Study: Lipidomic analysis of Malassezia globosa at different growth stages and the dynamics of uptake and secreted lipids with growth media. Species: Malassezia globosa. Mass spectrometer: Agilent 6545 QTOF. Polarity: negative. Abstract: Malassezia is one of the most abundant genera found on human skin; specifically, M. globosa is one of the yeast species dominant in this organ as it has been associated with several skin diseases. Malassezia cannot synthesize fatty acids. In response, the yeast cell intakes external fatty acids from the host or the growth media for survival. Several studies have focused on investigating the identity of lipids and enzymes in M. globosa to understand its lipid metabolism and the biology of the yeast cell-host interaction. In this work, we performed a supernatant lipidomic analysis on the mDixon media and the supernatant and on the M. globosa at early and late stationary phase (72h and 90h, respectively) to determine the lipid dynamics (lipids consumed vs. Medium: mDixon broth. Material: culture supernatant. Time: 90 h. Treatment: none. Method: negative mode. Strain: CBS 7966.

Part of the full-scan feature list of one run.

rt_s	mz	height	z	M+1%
426	235.023	1.2e3	-	-
427	113.002	2.1e3	-	-
427	247.026	1.3e3	-	-
427	246.027	1.4e3	-	-
427	175.021	1.8e3	-	-
428	686.539	1.1e3	-	-
428	231.011	1.0e3	-	-
429	724.517	2.3e3	1	51
429	486.313	2.3e3	-	-
430	982.990	2.7e3	-	-
432	187.003	1.9e3	-	-
432	149.004	1.2e3	-	-
432	234.026	1.1e3	-	-
433	146.012	1.5e3	-	-
434	429.324	1.2e3	1	34
434	220.027	1.1e3	-	-
434	173.010	1.1e3	-	-
434	474.352	1.3e3	-	-
434	230.014	9.9e2	-	-
435	473.350	1.3e3	-	-
435	232.013	2.1e3	-	-
436	174.007	2.4e3	-	-
436	531.317	9.7e2	-	-
437	116.026	1.2e3	-	-
438	143.902	1.4e3	-	-
438	459.293	2.7e3	1	35
439	431.245	1.2e3	-	-
439	313.218	1.2e3	-	-
439	417.247	9.7e2	-	-
439	281.249	1.9e3	-	-
439	424.298	1.7e3	-	-
439	165.041	1.4e3	-	-
439	712.553	1.0e3	1	68
439	115.921	1.7e3	-	-
439	481.334	1.7e3	-	-
439	309.174	1.5e3	-	-
439	297.244	9.5e2	-	-
440	745.613	2.8e3	-	-
440	386.242	2.2e3	-	-
440	451.294	1.9e3	-	-
440	457.299	1.8e3	1	41
440	458.262	1.8e3	-	-
440	309.175	1.7e3	-	-
440	489.278	1.5e3	1	45
440	368.319	1.5e3	-	-
440	256.267	1.4e3	-	-
440	353.201	1.2e3	-	-
440	421.280	1.0e3	-	-
440	471.382	9.7e2	-	-
440	597.475	2.7e3	1	48
440	625.487	2.3e3	1	52
440	413.258	2.2e3	-	-
440	323.222	2.0e3	-	-
440	297.153	2.0e3	-	-
440	443.246	1.7e3	1	26
440	624.490	1.7e3	-	-
440	389.254	1.7e3	-	-
440	301.239	1.6e3	-	-
440	355.160	1.3e3	-	-
440	439.345	1.3e3	-	-
440	641.483	1.2e3	-	-
440	668.497	1.2e3	-	-
440	401.235	1.1e3	-	-
440	425.258	1.1e3	-	-
440	665.462	1.1e3	-	-
440	400.236	1.1e3	-	-
440	405.268	1.1e3	-	-
440	596.478	1.1e3	-	-
440	341.232	9.9e2	-	-
440	583.477	2.5e3	1	34
440	421.228	2.4e3	-	-
440	381.233	2.0e3	1	28
440	459.259	2.0e3	-	-
440	373.243	1.9e3	-	-
440	239.095	1.5e3	-	-
440	139.007	1.5e3	-	-
440	431.263	1.2e3	-	-
440	473.310	1.1e3	-	-
440	385.241	1.0e3	-	-
440	667.535	9.7e2	1	59
441	395.264	2.0e3	1	40
441	355.286	1.4e3	-	-
441	321.212	1.2e3	-	-
441	303.200	1.1e3	-	-
441	415.323	1.1e3	-	-
441	275.169	1.1e3	-	-
441	253.218	1.1e3	-	-
441	669.496	1.0e3	-	-
441	313.079	1.9e3	-	-
441	746.616	1.5e3	1	43
441	744.423	1.2e3	1	44
441	416.326	1.1e3	-	-
442	239.060	2.8e3	-	-
442	299.027	1.2e3	-	-
442	410.329	1.1e3	-	-
443	182.988	2.2e3	-	-
444	530.321	1.0e3	-	-
444	175.021	1.7e3	-	-
445	982.990	2.1e3	-	-
445	136.862	1.3e3	-	-
445	218.014	1.3e3	-	-
445	170.833	1.8e3	-	-
445	187.003	1.5e3	-	-
445	246.027	1.1e3	-	-
445	172.830	1.6e3	-	-
446	247.023	1.5e3	-	-
446	245.029	9.5e2	-	-
446	157.015	2.7e3	-	-
446	232.013	1.7e3	-	-
447	129.021	2.0e3	-	-
447	207.010	1.1e3	-	-
447	247.061	1.0e3	-	-
447	488.314	1.7e3	-	-
447	514.326	1.4e3	-	-
447	486.313	2.6e3	-	-
447	201.022	1.6e3	-	-
448	515.324	2.1e3	-	-
448	175.004	2.5e3	1	19
448	113.003	1.6e3	-	-
448	174.024	1.1e3	-	-
448	125.900	1.8e3	-	-
448	186.007	1.4e3	-	-
449	248.025	1.8e3	-	-
449	249.021	1.4e3	-	-
449	233.009	1.4e3	-	-
449	516.325	1.2e3	-	-
449	700.517	1.1e3	1	56
449	174.007	2.4e3	-	-
449	103.001	1.7e3	-	-
450	156.014	9.5e2	-	-
450	159.032	1.1e3	-	-
450	174.828	1.0e3	-	-
451	456.264	9.8e2	-	-
451	297.049	1.2e3	-	-
451	489.279	1.2e3	-	-
451	149.009	1.1e3	-	-
451	565.381	1.0e3	-	-
451	415.322	9.6e2	-	-
452	223.029	2.6e3	-	-
452	327.292	2.5e3	-	-
452	314.080	2.2e3	-	-
452	132.923	1.6e3	-	-
452	284.267	1.1e3	-	-
452	315.078	1.1e3	-	-
452	313.218	1.0e3	-	-
452	225.008	9.5e2	-	-
452	485.274	2.4e3	1	39
452	297.154	2.1e3	-	-
452	109.041	1.4e3	-	-
452	473.312	1.4e3	-	-
452	381.175	1.1e3	-	-
452	303.200	1.0e3	-	-
452	465.342	1.0e3	-	-
452	725.643	1.0e3	-	-
453	327.255	2.5e3	-	-
453	265.148	2.4e3	-	-
453	677.520	2.4e3	1	64
453	469.262	1.9e3	-	-
453	132.015	1.7e3	-	-
453	676.521	1.7e3	-	-
453	871.761	1.7e3	1	66
453	139.007	1.4e3	-	-
453	369.264	1.3e3	-	-
453	483.280	1.3e3	-	-
453	442.305	1.3e3	-	-
453	693.551	1.2e3	1	62
453	435.295	1.1e3	-	-
453	449.311	1.1e3	-	-
453	720.528	1.1e3	-	-
453	475.326	1.0e3	-	-
453	465.306	9.9e2	-	-
453	585.489	9.6e2	-	-
453	337.206	2.6e3	-	-
453	649.506	2.2e3	1	47
453	484.277	2.1e3	-	-
453	412.258	2.0e3	-	-
453	395.263	1.9e3	-	-
453	439.273	1.9e3	-	-
453	415.269	1.8e3	1	26
453	399.258	1.7e3	1	29
453	309.175	1.7e3	-	-
453	443.302	1.6e3	-	-
453	721.526	1.5e3	-	-
453	463.327	1.4e3	1	25
453	648.510	1.4e3	-	-
453	481.335	1.2e3	1	42
453	299.027	1.1e3	-	-
453	414.270	1.1e3	-	-
453	275.169	1.1e3	-	-
453	236.106	1.1e3	-	-
453	669.581	1.0e3	-	-
453	397.229	1.0e3	-	-
453	468.265	9.7e2	-	-
453	349.238	2.5e3	1	32
453	421.228	2.2e3	-	-
453	635.509	1.9e3	-	-
453	381.233	1.8e3	-	-
453	410.329	1.2e3	-	-
453	471.382	1.1e3	-	-
453	457.270	1.1e3	-	-
453	414.263	1.0e3	-	-
454	457.299	2.7e3	-	-
454	224.029	1.0e3	-	-
454	750.534	1.5e3	1	53
455	239.060	2.5e3	-	-
455	416.327	1.2e3	-	-
455	119.025	1.1e3	-	-
456	105.017	1.8e3	-	-
456	457.261	1.2e3	1	29
459	136.862	1.3e3	-	-
459	231.011	1.0e3	-	-
459	107.025	9.7e2	-	-
459	112.006	1.5e3	-	-
460	247.025	1.2e3	-	-
460	186.008	1.6e3	-	-
460	191.016	1.4e3	-	-
460	160.010	9.8e2	-	-
460	245.029	9.7e2	-	-
463	468.264	9.5e2	-	-
463	441.266	9.7e2	-	-
464	282.253	1.4e3	-	-
464	161.011	9.7e2	-	-
465	128.999	1.0e3	-	-
465	485.273	9.9e2	-	-
465	160.009	9.5e2	-	-
466	219.029	1.8e3	-	-
466	115.921	1.6e3	-	-
466	247.062	9.5e2	-	-
467	269.250	1.8e3	1	26
467	116.928	1.0e3	-	-
468	143.901	1.7e3	-	-
468	132.923	1.3e3	-	-
469	443.302	2.6e3	1	30
469	542.303	1.9e3	-	-
469	442.305	1.4e3	-	-
469	186.957	1.3e3	-	-
469	417.323	1.1e3	-	-
469	159.029	9.5e2	-	-
469	762.602	2.2e3	-	-
469	529.302	2.1e3	-	-
469	307.265	1.6e3	-	-
469	503.305	1.2e3	-	-
469	513.361	1.1e3	1	47
469	470.302	2.6e3	-	-
469	472.313	2.4e3	-	-
469	497.316	1.8e3	-	-
469	399.294	1.8e3	-	-
469	528.305	1.5e3	-	-
469	470.316	1.4e3	-	-
469	570.314	1.3e3	-	-
469	530.314	1.2e3	-	-
469	542.320	1.2e3	-	-
469	571.312	1.2e3	1	57
470	471.313	2.4e3	-	-
470	725.643	2.0e3	1	51
470	105.017	1.7e3	-	-
470	403.309	1.1e3	-	-
470	485.317	9.5e2	-	-
470	813.601	1.7e3	1	64
470	516.324	1.3e3	-	-
470	558.329	1.1e3	-	-
470	763.607	1.1e3	-	-
470	218.929	1.3e3	-	-
471	113.003	2.0e3	-	-
471	177.016	1.1e3	-	-
472	129.021	1.9e3	-	-
472	174.828	1.1e3	-	-
473	235.023	9.8e2	-	-
474	191.016	1.3e3	-	-
474	262.038	1.2e3	-	-
474	104.997	1.3e3	-	-
474	121.040	1.1e3	-	-
474	186.007	1.8e3	-	-
474	190.019	1.6e3	-	-
474	148.008	1.0e3	-	-
475	173.010	1.0e3	-	-
475	246.026	1.6e3	-	-
475	139.008	1.4e3	-	-
476	177.001	9.6e2	-	-
476	605.408	1.1e3	1	45
477	149.005	1.3e3	-	-
477	159.022	9.4e2	-	-
477	168.836	1.6e3	-	-
478	103.002	1.7e3	-	-
478	123.902	1.7e3	-	-
478	220.028	1.2e3	-	-
479	269.250	1.4e3	-	-
479	128.998	1.0e3	-	-
479	585.252	1.2e3	-	-
481	148.007	1.1e3	-	-
482	231.013	1.0e3	-	-
482	149.004	1.3e3	-	-
483	218.031	1.9e3	-	-
484	159.021	1.1e3	-	-
485	112.007	1.3e3	-	-
486	232.013	1.8e3	-	-
487	105.017	1.5e3	-	-
487	230.014	9.6e2	-	-
487	709.152	1.3e3	-	-
489	206.014	1.0e3	-	-
489	104.021	9.6e2	-	-
490	247.024	1.7e3	-	-
490	281.249	1.2e3	-	-
491	147.009	2.0e3	-	-
491	293.179	1.5e3	-	-
491	193.012	1.0e3	-	-
491	175.021	1.9e3	-	-
491	156.014	1.4e3	-	-
492	221.025	1.3e3	-	-
492	245.030	1.1e3	-	-
492	191.016	1.6e3	-	-
492	104.997	1.3e3	-	-
493	231.012	1.3e3	-	-
493	201.023	2.0e3	-	-
497	123.902	1.8e3	-	-
497	143.901	1.6e3	-	-
497	192.015	1.1e3	-	-
499	107.025	1.1e3	-	-
499	159.032	9.9e2	-	-
499	116.929	1.1e3	-	-
500	187.004	2.1e3	-	-
500	531.318	1.2e3	-	-
501	146.012	1.6e3	-	-
501	708.523	2.1e3	1	54
501	177.002	9.9e2	-	-
502	248.025	2.1e3	-	-
502	128.999	1.3e3	-	-
503	129.021	2.1e3	-	-
503	174.828	9.5e2	-	-
504	284.269	1.1e3	-	-
505	104.021	1.2e3	-	-
505	103.002	1.3e3	-	-
505	173.011	1.1e3	-	-
506	172.831	1.7e3	-	-
506	159.021	1.0e3	-	-
507	174.024	1.7e3	-	-
507	246.026	1.8e3	-	-
507	168.836	1.5e3	-	-
509	170.833	2.5e3	-	-
509	233.009	2.2e3	-	-
509	249.022	1.9e3	-	-
509	247.025	1.6e3	-	-
509	231.012	1.0e3	-	-
510	234.026	1.2e3	-	-
510	119.025	9.7e2	-	-
511	129.021	1.8e3	-	-
513	982.990	2.7e3	-	-
513	207.011	1.0e3	-	-
514	161.004	1.0e3	-	-
514	176.020	9.4e2	-	-
515	247.024	1.3e3	-	-
516	177.016	9.9e2	-	-
516	115.920	1.3e3	-	-
516	245.029	1.1e3	-	-
517	206.014	1.3e3	-	-
517	156.014	1.0e3	-	-
518	797.170	9.9e2	-	-
518	728.549	1.2e3	-	-
519	109.041	1.3e3	-	-
519	104.021	1.1e3	-	-
520	485.296	1.1e3	-	-
520	460.332	1.5e3	-	-
520	444.285	1.2e3	-	-
520	441.287	9.6e2	-	-
520	415.270	1.2e3	-	-
521	239.060	2.4e3	1	21
521	459.328	2.2e3	-	-
521	465.343	1.3e3	1	50
521	459.278	1.2e3	-	-
521	489.280	1.0e3	-	-
521	313.080	2.5e3	-	-
521	293.179	2.0e3	-	-
521	223.029	2.0e3	-	-
521	461.331	1.2e3	-	-
521	166.041	1.1e3	-	-
521	115.921	1.6e3	-	-
521	149.009	1.1e3	-	-
521	416.327	1.0e3	-	-
521	337.207	9.8e2	-	-
522	417.323	2.7e3	-	-
522	505.335	1.1e3	1	46
522	486.293	2.0e3	-	-
522	445.280	9.9e2	-	-
522	471.278	1.4e3	1	37
523	133.010	2.1e3	-	-
523	470.281	1.6e3	-	-
524	234.026	1.1e3	-	-
524	246.064	9.6e2	-	-
525	174.007	2.4e3	-	-
525	156.014	1.4e3	-	-
526	103.002	1.4e3	-	-
526	175.021	1.4e3	-	-
526	233.009	2.7e3	-	-
526	232.013	1.8e3	-	-
527	186.007	1.7e3	-	-
527	982.990	2.4e3	-	-
527	247.024	1.5e3	-	-
527	231.012	9.8e2	-	-
527	201.023	2.0e3	-	-
528	248.024	1.8e3	-	-
